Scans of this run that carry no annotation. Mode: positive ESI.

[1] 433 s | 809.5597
809.5605:999 184.0736:118 193.1388:112 216.1331:81 300.1658:76 575.3964:75 161.1280:67 142.9383:66 158.9854:64 474.3103:62

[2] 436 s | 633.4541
633.4553:999 631.4564:142 335.2150:92 613.4417:82 353.2276:56 614.4485:46 336.2179:25 319.2220:16 135.0799:9 301.2158:9

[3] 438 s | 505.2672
136.0532:999 138.0513:300 124.1133:196 162.0657:92 502.3755:89 137.0569:83 123.1223:48

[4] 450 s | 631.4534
335.2172:999 631.4512:564 319.2240:373 195.0999:289 317.2063:260 336.2198:238 629.4453:205 337.2341:105 320.2260:100 235.1342:92

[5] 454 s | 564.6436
564.6409:999 282.2798:30 310.3146:28 181.1040:24 172.0995:17 562.6218:15 312.3652:14 219.1812:14 256.2952:13 285.3324:13

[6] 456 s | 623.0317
540.0057:999 623.0316:904 477.9893:413 558.0163:313 475.9934:239 455.9872:211 393.9688:209 413.9750:136 541.0093:125 415.9728:124

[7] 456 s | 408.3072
250.1783:999 266.1749:256 178.1209:232 251.1820:197 151.0774:193 164.1054:192 150.0883:177 206.1556:147 136.0711:110 192.1377:87

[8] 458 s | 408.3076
250.1774:999 178.1203:377 164.1065:252 206.1515:232 266.1753:212 150.0893:187 248.1588:129 251.1853:119 136.0754:111 192.1333:108

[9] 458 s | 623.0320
623.0312:999 540.0059:901 477.9873:417 558.0159:321 475.9937:223 393.9690:188 455.9878:163 415.9712:142 413.9767:118 351.9585:115

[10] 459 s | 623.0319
623.0319:999 540.0052:925 477.9881:329 558.0175:313 475.9937:198 393.9685:198 455.9882:157 413.9759:133 415.9726:126 541.0089:102

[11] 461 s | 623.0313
623.0315:999 540.0058:981 477.9883:376 558.0151:335 475.9926:214 393.9698:194 455.9866:171 415.9713:133 413.9754:129 541.0087:113

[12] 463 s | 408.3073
250.1787:999 178.1207:511 206.1555:309 164.1052:274 192.1376:212 251.1827:140 136.0770:129 150.0903:126 221.1713:75 248.1635:66

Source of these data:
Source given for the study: Trachymyrmex septentrionalis
Acquired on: maXis
Extract: dichloromethane:methanol 2:1
Material: corn flour
Method: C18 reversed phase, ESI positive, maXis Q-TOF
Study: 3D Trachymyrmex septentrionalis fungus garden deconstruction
